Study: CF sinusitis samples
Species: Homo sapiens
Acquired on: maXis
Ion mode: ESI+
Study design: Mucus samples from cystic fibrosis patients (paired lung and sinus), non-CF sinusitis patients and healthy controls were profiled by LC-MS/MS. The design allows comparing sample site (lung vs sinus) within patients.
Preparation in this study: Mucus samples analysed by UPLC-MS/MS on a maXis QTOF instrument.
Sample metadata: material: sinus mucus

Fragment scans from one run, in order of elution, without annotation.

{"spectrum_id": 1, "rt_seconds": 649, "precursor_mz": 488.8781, "peak_list": [[150.1314,355],[158.9639,556],[181.0848,260],[200.9514,515],[204.1151,249],[208.9463,249],[216.9248,426],[218.9192,361],[226.9501,1000],[240.9301,379],[243.9381,284],[308.9056,521],[330.8866,284],[336.9141,278],[348.8613,266],[352.9884,320],[362.9250,290],[366.9105,615],[399.9048,361],[429.3784,254],[450.0092,396],[487.3631,355]]}

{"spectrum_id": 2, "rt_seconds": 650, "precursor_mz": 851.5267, "peak_list": [[146.9852,60],[158.9655,349],[160.9643,62],[226.9519,1000],[227.0973,64],[336.9251,74],[375.9457,71],[494.5581,58],[498.9029,77],[506.8983,71],[507.2299,60],[511.9517,58],[514.9054,58],[580.9001,81],[622.7897,64],[626.8093,71],[647.5590,140],[674.7278,77],[721.5429,61],[780.5491,131],[781.5874,75],[848.7457,61]]}

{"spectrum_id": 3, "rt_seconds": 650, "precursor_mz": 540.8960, "peak_list": [[123.0420,172],[129.9874,149],[135.0027,480],[158.9637,233],[172.1145,206],[197.9729,318],[200.9553,1000],[201.9570,172],[202.9566,189],[226.9492,155],[252.1437,162],[263.1353,149],[265.9626,186],[268.2901,149],[270.9842,189],[283.3207,155],[288.2090,216],[337.9377,162],[375.2129,216],[403.2908,166],[493.5819,172],[539.3550,240]]}

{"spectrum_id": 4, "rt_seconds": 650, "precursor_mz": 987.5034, "peak_list": [[150.9812,69],[158.9671,90],[217.0022,60],[226.9539,1000],[227.9571,69],[294.9294,79],[336.9324,79],[357.1473,70],[362.9304,151],[363.9418,93],[425.2274,85],[472.9055,73],[582.8588,64],[647.5657,96],[648.5613,73],[760.7939,70],[780.5451,125],[781.5240,66],[828.7724,61],[859.3425,64],[878.7974,60],[985.0323,79]]}

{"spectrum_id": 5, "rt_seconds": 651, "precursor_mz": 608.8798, "peak_list": [[132.9862,192],[150.1314,223],[151.1500,223],[152.1548,255],[158.9647,181],[171.1341,213],[197.9804,209],[200.9527,1000],[202.9623,192],[226.9512,489],[235.1383,238],[265.9657,284],[268.9608,199],[276.9287,174],[284.2964,184],[297.1669,255],[336.9302,404],[356.0649,230],[398.8662,195],[404.9071,192],[463.2307,188],[467.2314,174]]}

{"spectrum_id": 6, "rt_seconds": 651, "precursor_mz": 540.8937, "peak_list": [[129.9868,297],[135.0027,610],[171.9735,186],[174.9643,193],[200.9550,1000],[201.9570,197],[226.9523,361],[243.9443,149],[254.2845,186],[265.9675,201],[275.1299,156],[283.2872,138],[319.1809,152],[334.8622,167],[336.9324,167],[337.9377,164],[338.1317,204],[338.1683,123],[503.0209,141],[520.3163,264],[538.3610,178],[539.3496,164]]}

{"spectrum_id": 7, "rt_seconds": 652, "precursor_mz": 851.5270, "peak_list": [[145.9615,198],[150.1314,159],[158.9648,496],[179.0752,204],[184.0708,187],[189.1427,176],[226.9543,1000],[228.9538,156],[290.9420,161],[309.9998,164],[316.2048,176],[337.9341,145],[377.1197,164],[404.9204,145],[439.9547,156],[466.8686,252],[514.9063,161],[575.2156,204],[647.5555,227],[711.8143,193],[782.5757,263],[848.6529,170]]}

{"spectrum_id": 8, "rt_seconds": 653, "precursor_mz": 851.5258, "peak_list": [[158.9634,173],[159.9684,133],[184.0771,121],[189.1400,124],[197.0825,261],[226.9512,1000],[363.9304,135],[430.9149,240],[498.9095,115],[514.8971,126],[532.3195,124],[534.8422,184],[542.9608,144],[552.9489,117],[647.5690,137],[648.5639,182],[649.6092,133],[671.5626,139],[692.7875,130],[780.5618,164],[781.5908,115],[789.0922,133]]}

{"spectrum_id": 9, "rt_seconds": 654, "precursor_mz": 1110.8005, "peak_list": [[158.9657,204],[226.9517,1000],[420.8861,325],[422.8914,296],[430.9046,388],[430.9290,281],[447.2608,359],[488.8763,238],[498.8954,228],[549.4959,204],[566.9592,189],[647.5510,248],[648.5799,209],[702.8659,223],[716.8302,248],[747.2792,204],[767.7538,228],[862.0049,194],[902.7343,248],[952.7214,243],[1034.1632,194],[1038.2056,194]]}

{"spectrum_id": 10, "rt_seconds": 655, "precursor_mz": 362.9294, "peak_list": [[157.0095,449],[158.9657,1000],[159.0686,112],[226.9514,663],[230.0664,510],[231.0576,500],[234.0562,480],[287.1356,245],[291.1696,459],[312.3626,204],[360.2192,480]]}

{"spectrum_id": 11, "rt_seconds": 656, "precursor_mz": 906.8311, "peak_list": [[122.1011,110],[147.9955,121],[179.0738,150],[216.9364,148],[226.9534,483],[228.9659,152],[265.9644,130],[282.1476,115],[310.9467,108],[362.9313,561],[363.9418,110],[381.3053,130],[430.9162,1000],[498.9066,263],[499.9057,110],[500.9208,124],[509.9363,128],[566.8875,128],[634.8651,143],[636.9096,155],[647.5836,135],[676.8594,119]]}

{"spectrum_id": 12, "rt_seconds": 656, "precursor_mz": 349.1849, "peak_list": [[144.9295,216],[212.0497,170],[248.9494,23],[291.1594,208],[303.1976,174],[335.1557,70],[349.1850,1000]]}

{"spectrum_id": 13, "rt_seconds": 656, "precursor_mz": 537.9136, "peak_list": [[123.0447,295],[129.9880,813],[158.9640,207],[163.0338,270],[172.1145,383],[197.9768,321],[200.9525,1000],[226.9537,270],[228.9779,259],[251.1145,244],[252.2733,207],[254.2922,347],[264.2714,254],[282.3166,254],[294.9513,306],[298.9226,249],[308.9110,223],[374.9277,228],[391.1812,259],[401.2431,347],[449.1863,301],[493.5584,218]]}

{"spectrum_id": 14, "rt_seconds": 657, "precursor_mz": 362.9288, "peak_list": [[90.9779,467],[158.9664,1000],[159.1841,156],[159.2045,170],[159.9659,444],[161.0148,326],[179.0791,437],[226.9526,630],[227.0186,274],[230.0664,333],[231.0704,348],[232.0721,311],[240.0681,363],[242.0488,496],[250.0056,215],[268.1044,607],[269.3049,259],[282.9523,341],[317.2177,341],[346.0901,356],[346.1752,378],[361.1679,393]]}

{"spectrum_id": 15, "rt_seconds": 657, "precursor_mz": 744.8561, "peak_list": [[150.1265,300],[158.9605,300],[226.9514,1000],[270.9764,526],[308.9950,256],[336.9356,473],[362.9373,498],[388.9525,256],[404.9171,609],[430.9180,609],[469.9283,691],[472.9105,725],[474.9043,329],[474.9466,324],[474.9857,338],[537.9131,319],[540.8955,797],[608.8825,594],[611.0990,266],[622.7748,266],[642.8097,343],[677.8124,357]]}

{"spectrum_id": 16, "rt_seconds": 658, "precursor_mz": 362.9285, "peak_list": [[90.9770,213],[158.9667,1000],[159.9735,232],[160.9693,281],[161.0375,68],[226.9534,411],[230.0586,312],[232.0509,179],[289.1626,202],[291.1628,152],[296.0940,224],[302.1969,156],[305.2144,114],[346.2419,125],[360.1059,205],[361.2209,205],[361.3684,198]]}

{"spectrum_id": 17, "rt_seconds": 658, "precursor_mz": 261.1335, "peak_list": [[105.0723,291],[133.0527,265],[139.1283,270],[146.0626,233],[175.0647,1000],[176.0638,212],[177.0660,281],[188.0657,238],[200.1115,185],[233.1041,302]]}

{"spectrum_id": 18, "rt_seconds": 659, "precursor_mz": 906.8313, "peak_list": [[91.0529,119],[135.0066,116],[158.9657,354],[200.9570,128],[226.9516,627],[227.9521,119],[282.1695,135],[284.9141,133],[305.2004,131],[362.9295,663],[363.9329,150],[381.2956,116],[430.9169,1000],[431.9134,138],[498.9047,463],[566.8977,230],[624.0171,126],[634.9874,128],[636.0460,131],[728.8263,126],[738.9352,119],[746.7189,128]]}

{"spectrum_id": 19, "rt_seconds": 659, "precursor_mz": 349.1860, "peak_list": [[122.0935,308],[192.4083,29],[349.1858,1000]]}

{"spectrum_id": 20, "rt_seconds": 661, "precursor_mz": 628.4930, "peak_list": [[118.9722,91],[149.9510,78],[150.9738,90],[158.9654,71],[200.9502,161],[226.9571,148],[284.9108,80],[285.0989,67],[312.8834,91],[373.9456,81],[400.8725,87],[404.8991,74],[444.8481,83],[501.4643,76],[560.2360,71],[560.5060,1000],[561.5115,457],[562.5147,190],[563.8029,83],[580.8185,73],[585.8898,77],[626.3743,67]]}

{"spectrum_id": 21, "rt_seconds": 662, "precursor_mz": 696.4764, "peak_list": [[158.9647,238],[184.9836,144],[200.9602,167],[216.9377,334],[218.9267,149],[226.9521,362],[265.9644,139],[271.9864,167],[286.9704,208],[289.9178,129],[296.9405,160],[362.9380,129],[383.2003,190],[472.9055,147],[481.3434,144],[502.8870,149],[560.5043,1000],[561.5118,354],[562.3672,144],[562.5129,192],[596.8419,132],[626.3808,139]]}

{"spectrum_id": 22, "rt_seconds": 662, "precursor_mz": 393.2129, "peak_list": [[136.1188,803],[178.9859,421],[183.0963,724],[184.0779,1000],[185.9864,447],[221.1142,553],[222.9231,553],[235.1383,645],[277.1473,618],[341.1135,290],[376.1812,158],[391.2599,658]]}

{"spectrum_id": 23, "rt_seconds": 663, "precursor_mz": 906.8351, "peak_list": [[158.9659,516],[200.9485,329],[216.9218,208],[226.9540,903],[262.9771,183],[270.9764,190],[283.1164,177],[362.9376,540],[363.9407,208],[430.9186,1000],[431.9184,256],[434.9472,232],[498.9050,668],[566.8862,478],[634.8765,177],[702.2149,214],[741.2633,270],[775.7873,180],[785.3007,177],[796.8094,177],[797.6296,177],[836.6192,166]]}

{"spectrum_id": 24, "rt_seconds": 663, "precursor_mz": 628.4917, "peak_list": [[129.9852,228],[135.0019,188],[158.9691,172],[200.9537,191],[216.9274,175],[223.0925,160],[226.9502,271],[282.3199,160],[287.1660,185],[354.9071,246],[356.1588,163],[357.1473,157],[422.9569,169],[434.8891,169],[451.2302,209],[469.8679,185],[560.5031,1000],[561.5117,717],[562.5148,225],[594.3697,175],[598.9101,160],[626.5502,182]]}

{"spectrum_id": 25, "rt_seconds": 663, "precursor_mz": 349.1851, "peak_list": [[139.0790,121],[179.0764,158],[214.0221,130],[250.0623,161],[289.1592,100],[306.1608,167],[333.8344,76],[349.1866,1000]]}

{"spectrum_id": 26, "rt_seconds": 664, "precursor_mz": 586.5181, "peak_list": [[158.9655,151],[181.1116,101],[200.9497,99],[219.0622,106],[226.9537,410],[230.9366,99],[235.1230,109],[244.9784,210],[270.9862,120],[297.1394,101],[298.0183,134],[323.1506,106],[343.9275,158],[369.9118,113],[381.3053,120],[386.1981,134],[404.9129,116],[408.8855,106],[412.8388,106],[459.3367,104],[544.5804,127],[586.5190,1000]]}

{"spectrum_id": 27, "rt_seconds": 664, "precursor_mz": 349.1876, "peak_list": [[216.0533,385],[230.7975,272],[300.8767,221],[331.1779,263],[349.1831,1000]]}

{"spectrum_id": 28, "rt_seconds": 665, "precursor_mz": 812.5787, "peak_list": [[135.0043,133],[150.1268,1000],[151.1304,231],[184.0743,141],[207.9917,118],[226.9517,465],[265.9650,167],[270.9805,210],[336.9294,199],[336.9626,118],[338.9666,150],[351.1698,141],[362.9354,129],[378.9345,148],[398.8866,118],[404.9189,248],[406.9563,193],[430.9098,131],[472.9081,152],[540.9147,126],[629.5927,133],[750.5470,116]]}

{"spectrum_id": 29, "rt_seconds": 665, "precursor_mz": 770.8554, "peak_list": [[135.0003,94],[158.9676,285],[208.0003,95],[226.9536,1000],[227.9571,105],[276.9320,78],[294.9387,289],[362.9286,724],[363.9254,167],[371.1721,81],[414.2635,76],[430.9177,360],[431.9242,162],[432.9199,81],[432.9572,83],[499.8923,89],[502.9138,84],[526.8602,80],[566.8348,80],[577.2938,109],[579.3135,114],[768.8445,108]]}

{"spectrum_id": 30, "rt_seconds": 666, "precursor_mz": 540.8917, "peak_list": [[97.0999,175],[122.0967,146],[129.9862,143],[135.0053,162],[158.9641,294],[198.9757,272],[200.9521,1000],[204.0724,172],[246.9000,137],[248.2371,137],[252.2640,288],[264.2709,213],[265.9636,132],[266.2566,148],[272.9259,167],[282.2798,340],[282.3229,148],[331.8954,189],[378.9113,146],[408.9016,162],[474.8117,154],[537.8900,151]]}

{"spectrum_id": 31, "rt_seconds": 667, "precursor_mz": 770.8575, "peak_list": [[158.9615,188],[164.0213,89],[184.0746,189],[193.0825,78],[195.0009,97],[226.9545,1000],[227.9590,82],[239.0854,81],[270.9862,95],[294.9385,155],[294.9727,78],[362.9311,406],[363.9380,65],[364.9486,67],[430.9156,413],[431.9117,141],[437.1857,74],[440.9571,64],[441.3124,84],[498.9003,84],[760.8104,64],[768.5341,69]]}

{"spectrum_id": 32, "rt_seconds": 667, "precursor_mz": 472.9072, "peak_list": [[90.9770,507],[118.9701,589],[119.0439,863],[129.9899,794],[135.0029,616],[172.1102,794],[173.0190,548],[178.9673,753],[195.1010,1000],[197.9748,726],[200.9568,698],[200.9937,918],[230.9336,657],[243.9443,657],[266.9878,685],[267.1016,726],[268.0652,712],[270.9731,507],[310.2241,794],[413.2716,479],[416.1979,507],[425.3382,603]]}

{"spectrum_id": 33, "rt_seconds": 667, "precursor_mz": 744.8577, "peak_list": [[226.9527,791],[267.1797,320],[270.9786,364],[336.9264,557],[404.9175,708],[404.9752,206],[410.0856,202],[469.9297,249],[472.9099,1000],[474.9475,209],[475.9747,285],[507.8801,206],[536.8796,285],[537.9122,198],[540.8913,300],[541.9039,281],[542.9393,202],[602.3145,233],[608.8765,340],[655.8531,265],[656.8371,304],[657.7709,324]]}

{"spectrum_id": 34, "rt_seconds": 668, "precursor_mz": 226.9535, "peak_list": [[109.0963,246],[139.0579,441],[156.0856,398],[158.9632,500],[166.0641,1000],[167.0761,466],[168.0757,347],[169.0757,415],[182.0851,381],[184.0995,381],[197.0965,449],[197.1160,669],[198.1288,322],[205.0402,517],[207.0943,280],[209.1155,339],[210.1182,610]]}

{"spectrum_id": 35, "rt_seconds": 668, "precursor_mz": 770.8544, "peak_list": [[134.9996,86],[158.9640,205],[184.0671,98],[226.9540,1000],[240.9693,91],[249.1567,108],[270.9830,80],[294.9409,190],[295.9344,86],[362.9290,541],[383.9486,76],[385.1819,107],[430.9195,351],[431.0585,83],[431.9262,143],[434.9129,74],[443.9419,77],[446.8863,83],[542.8031,80],[579.2847,74],[591.4766,77],[703.6185,83]]}

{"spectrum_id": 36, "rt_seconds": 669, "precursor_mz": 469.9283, "peak_list": [[129.9888,1000],[158.9581,206],[182.9698,259],[196.9149,271],[197.9776,294],[200.9544,335],[209.1212,194],[221.0343,347],[226.9526,294],[230.9336,335],[243.9567,323],[265.9612,394],[277.1307,118],[322.1317,265],[325.0495,218],[330.8991,329],[348.9728,288],[381.2354,188],[468.2429,194],[468.2946,341],[468.3420,282]]}

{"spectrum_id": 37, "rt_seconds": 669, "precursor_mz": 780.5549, "peak_list": [[146.9812,604],[159.9735,305],[184.0727,289],[226.9515,877],[234.9003,278],[239.9663,315],[260.1061,289],[268.9523,315],[371.9432,310],[379.9169,315],[389.3176,294],[404.9151,305],[447.9023,300],[598.4909,283],[598.5077,449],[647.5623,1000],[721.4871,620],[722.4789,390],[724.4982,300],[777.6036,332],[778.5682,300],[780.5499,882]]}

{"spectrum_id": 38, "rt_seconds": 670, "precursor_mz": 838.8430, "peak_list": [[116.0790,93],[133.9956,90],[158.9668,232],[223.0955,92],[226.9531,1000],[227.0996,98],[227.1236,108],[252.8806,105],[294.9423,283],[362.9293,624],[367.9087,97],[373.1340,90],[406.9481,90],[422.9528,102],[430.9174,864],[431.9173,127],[485.2109,102],[498.9022,507],[531.8650,103],[566.8962,129],[634.8801,103],[706.7842,102]]}

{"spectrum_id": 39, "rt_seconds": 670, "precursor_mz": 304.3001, "peak_list": [[91.0557,975],[153.8658,247],[197.1076,716],[212.2384,741],[213.2396,1000],[257.1105,346],[276.1807,642],[290.1855,617]]}

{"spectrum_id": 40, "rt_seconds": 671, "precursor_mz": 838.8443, "peak_list": [[158.9668,111],[184.0806,127],[216.9318,159],[226.9531,778],[270.9797,109],[294.9451,266],[301.1392,105],[362.9275,843],[363.9350,173],[364.9296,117],[430.9203,1000],[498.9077,226],[501.9948,99],[505.9130,143],[520.1573,111],[524.9023,97],[550.8309,129],[566.8994,266],[651.5432,111],[686.3000,107],[699.6752,121],[824.5342,111]]}

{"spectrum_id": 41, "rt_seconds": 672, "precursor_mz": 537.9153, "peak_list": [[128.9504,197],[129.9888,587],[132.9930,205],[135.0019,178],[153.0522,174],[158.9630,273],[197.9738,208],[200.9534,1000],[226.9523,383],[241.1022,163],[241.9218,155],[264.2709,205],[265.9649,163],[266.9585,261],[282.3194,235],[283.2805,193],[333.0966,174],[389.2430,163],[492.5499,167],[492.5861,167],[494.5448,155],[535.3314,155]]}

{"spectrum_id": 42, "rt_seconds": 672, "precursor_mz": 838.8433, "peak_list": [[158.9623,302],[176.9363,89],[216.9318,85],[226.9536,845],[241.0868,92],[294.9398,310],[305.0058,130],[362.9290,526],[363.9221,95],[364.9412,89],[366.8978,112],[375.9457,99],[401.9331,153],[413.2150,89],[430.9161,1000],[431.9208,102],[498.9059,424],[499.9155,99],[500.9005,146],[552.0881,111],[566.8953,172],[711.0870,94]]}

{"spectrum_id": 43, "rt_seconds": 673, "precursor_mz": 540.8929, "peak_list": [[109.0672,150],[129.9864,237],[135.0020,451],[157.0868,127],[158.9672,150],[197.9808,130],[198.9499,132],[200.9545,1000],[201.9570,130],[203.0709,165],[226.9488,307],[256.2942,147],[265.2735,145],[265.9777,132],[270.9794,219],[282.3199,152],[360.8994,175],[426.1595,127],[481.3215,132],[492.5640,152],[497.4480,140],[539.3126,142]]}

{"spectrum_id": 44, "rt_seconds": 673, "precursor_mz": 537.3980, "peak_list": [[129.9908,357],[158.9643,471],[181.9536,194],[197.9779,179],[200.9544,589],[226.9546,566],[230.9200,259],[254.2909,304],[255.2820,209],[265.9658,361],[270.9797,163],[281.3043,156],[282.3194,251],[349.1216,202],[380.8663,213],[385.3772,175],[479.9035,171],[482.5317,198],[492.5492,540],[505.8190,163],[535.3278,167],[537.3998,1000]]}

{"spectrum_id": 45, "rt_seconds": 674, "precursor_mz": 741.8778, "peak_list": [[129.9871,188],[135.0089,181],[158.9636,644],[200.9525,443],[226.9531,1000],[242.9258,162],[265.9644,385],[266.9683,165],[268.9659,175],[270.9829,162],[294.9308,184],[336.9300,806],[362.9206,210],[401.9352,450],[404.9188,333],[450.8835,172],[472.9039,236],[476.9043,207],[517.4330,162],[570.8707,172],[681.4858,165],[685.4285,320]]}

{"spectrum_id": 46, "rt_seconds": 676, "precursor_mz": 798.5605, "peak_list": [[121.0887,43],[136.1131,1000],[137.1163,198],[184.0751,40],[226.9504,52],[685.4402,112]]}

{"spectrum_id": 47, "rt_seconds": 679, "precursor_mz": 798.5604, "peak_list": [[121.0894,84],[124.0773,87],[134.0898,85],[136.1144,1000],[137.1188,69],[158.9732,82],[184.0779,87],[200.9429,73],[226.9514,194],[237.1261,106],[294.9436,69],[413.2757,75],[459.8913,78],[541.8807,82],[552.6119,76],[624.8973,79],[654.5693,72],[662.2548,75],[673.0177,90],[685.4165,73],[695.6696,70],[796.7754,76]]}

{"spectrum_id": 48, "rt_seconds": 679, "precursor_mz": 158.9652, "peak_list": [[117.0567,374],[129.0724,478],[131.0624,469],[144.0777,435],[145.0794,565],[146.0873,513],[157.0868,1000]]}

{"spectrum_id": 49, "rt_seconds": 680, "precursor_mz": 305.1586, "peak_list": [[91.0567,536],[136.1118,627],[136.9071,282],[212.2361,1000],[219.0475,55],[231.0818,427],[251.1302,245],[275.1563,446],[305.1629,864]]}

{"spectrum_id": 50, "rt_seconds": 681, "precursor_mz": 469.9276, "peak_list": [[90.9788,347],[129.9887,1000],[130.0806,280],[158.9621,393],[162.9398,347],[172.1118,313],[179.1111,340],[197.9896,513],[200.9546,727],[226.9511,447],[265.1601,287],[265.9677,347],[311.1502,260],[330.1863,247],[331.1272,253],[352.9659,347],[361.1641,320],[371.1568,247],[409.2477,347],[448.8700,273],[467.5320,367],[468.2601,240]]}

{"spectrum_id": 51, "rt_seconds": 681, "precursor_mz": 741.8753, "peak_list": [[158.9624,347],[184.0779,220],[197.9757,234],[200.9553,298],[221.1142,184],[226.9539,1000],[260.1703,188],[264.9236,184],[265.9634,837],[266.9611,209],[268.9647,340],[269.9683,209],[285.1796,241],[336.9295,298],[337.9429,184],[362.9297,302],[381.3017,252],[404.9147,443],[409.2598,192],[524.8977,234],[570.8896,354],[604.5193,294]]}

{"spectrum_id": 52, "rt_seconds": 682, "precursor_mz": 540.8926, "peak_list": [[132.9885,106],[134.9903,132],[135.0044,271],[197.9814,141],[200.9530,1000],[201.9541,132],[202.9924,113],[209.1241,137],[226.9530,130],[254.2840,119],[256.2591,106],[265.9635,128],[270.9240,108],[282.3062,113],[282.3300,161],[340.9077,115],[391.8585,108],[506.8087,121],[522.5151,115],[538.8828,143],[539.3033,234],[539.3449,163]]}

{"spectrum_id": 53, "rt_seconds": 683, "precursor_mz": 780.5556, "peak_list": [[104.9927,188],[118.1271,273],[146.9838,369],[158.9684,241],[184.0738,192],[198.9617,192],[226.9520,1000],[239.9742,252],[270.9829,195],[298.9157,390],[362.9261,354],[375.9399,284],[381.2897,195],[401.9410,220],[420.8802,199],[430.9245,347],[577.8199,262],[590.8329,259],[597.4857,223],[721.4860,255],[777.5944,305],[780.5504,404]]}

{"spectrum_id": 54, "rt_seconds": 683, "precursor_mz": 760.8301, "peak_list": [[125.0012,190],[135.0089,169],[150.1338,172],[181.0848,178],[184.0744,801],[216.9234,163],[216.9465,209],[218.9296,233],[226.9552,1000],[228.9538,163],[270.9764,276],[294.9308,163],[352.9052,313],[404.9164,175],[420.8879,316],[423.1124,166],[430.9204,169],[458.8591,175],[468.8762,163],[495.5522,215],[619.8628,166],[658.6286,178]]}

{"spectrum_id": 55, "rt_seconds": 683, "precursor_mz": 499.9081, "peak_list": [[90.9780,67],[129.1470,69],[135.0042,57],[137.0585,61],[158.9653,989],[159.9714,65],[161.0173,110],[164.0722,69],[193.0844,68],[226.9530,1000],[254.2908,65],[270.9895,67],[296.9439,57],[298.9185,60],[300.9113,73],[315.1757,62],[340.8929,69],[367.0808,56],[458.3348,72],[497.5713,64],[498.2384,61],[498.3539,75]]}

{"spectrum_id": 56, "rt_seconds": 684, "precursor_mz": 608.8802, "peak_list": [[129.9921,120],[136.0097,114],[140.9913,130],[148.9898,114],[158.9678,153],[159.9684,112],[197.9748,207],[200.9531,1000],[226.9535,223],[265.9616,209],[267.9642,116],[268.9422,153],[282.3166,107],[299.3012,126],[300.0833,128],[335.8993,107],[336.9286,273],[337.9414,136],[466.8701,120],[544.8962,114],[560.8013,128],[605.4543,120]]}

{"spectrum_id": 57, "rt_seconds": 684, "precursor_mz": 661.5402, "peak_list": [[129.9875,108],[177.0104,99],[182.9994,133],[213.0188,93],[226.9522,108],[254.2940,108],[256.9541,103],[329.0156,105],[336.9319,101],[362.9363,129],[385.0881,120],[391.9294,90],[422.8772,112],[482.8465,92],[502.8914,118],[523.4442,95],[615.7965,110],[636.9497,103],[648.7877,123],[658.6146,90],[659.6249,150],[661.5460,1000]]}

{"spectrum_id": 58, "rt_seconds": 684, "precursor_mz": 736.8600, "peak_list": [[150.1265,578],[158.9669,569],[174.9564,486],[200.9558,578],[226.9545,853],[277.1837,542],[288.9561,449],[294.9444,477],[309.9157,422],[333.9689,504],[352.8912,514],[362.9291,642],[378.8935,422],[404.9231,449],[430.9025,1000],[447.9016,422],[488.8695,688],[494.5714,504],[498.8910,504],[498.9076,431],[498.9158,761],[614.8190,422]]}

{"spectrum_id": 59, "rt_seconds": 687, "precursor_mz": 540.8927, "peak_list": [[129.9887,166],[135.0033,484],[158.9671,198],[199.9876,185],[200.9532,1000],[216.9217,166],[226.9500,198],[254.2868,159],[265.9628,274],[266.9845,172],[270.9698,146],[282.3166,175],[284.2896,166],[284.3198,220],[336.9944,153],[437.4910,169],[473.2172,207],[475.3279,153],[522.5235,198],[524.5284,172],[538.5918,159],[539.3126,153]]}

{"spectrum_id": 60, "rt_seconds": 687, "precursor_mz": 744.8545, "peak_list": [[158.9661,390],[168.1815,311],[200.9522,345],[226.9524,1000],[242.9444,452],[265.9637,294],[293.1016,396],[294.9342,282],[336.9280,757],[353.1566,333],[359.1774,316],[362.9344,390],[401.9324,328],[404.9190,921],[405.9169,401],[411.2632,401],[430.9162,350],[431.9266,294],[472.9051,503],[474.9417,661],[540.8933,288],[608.8817,627]]}
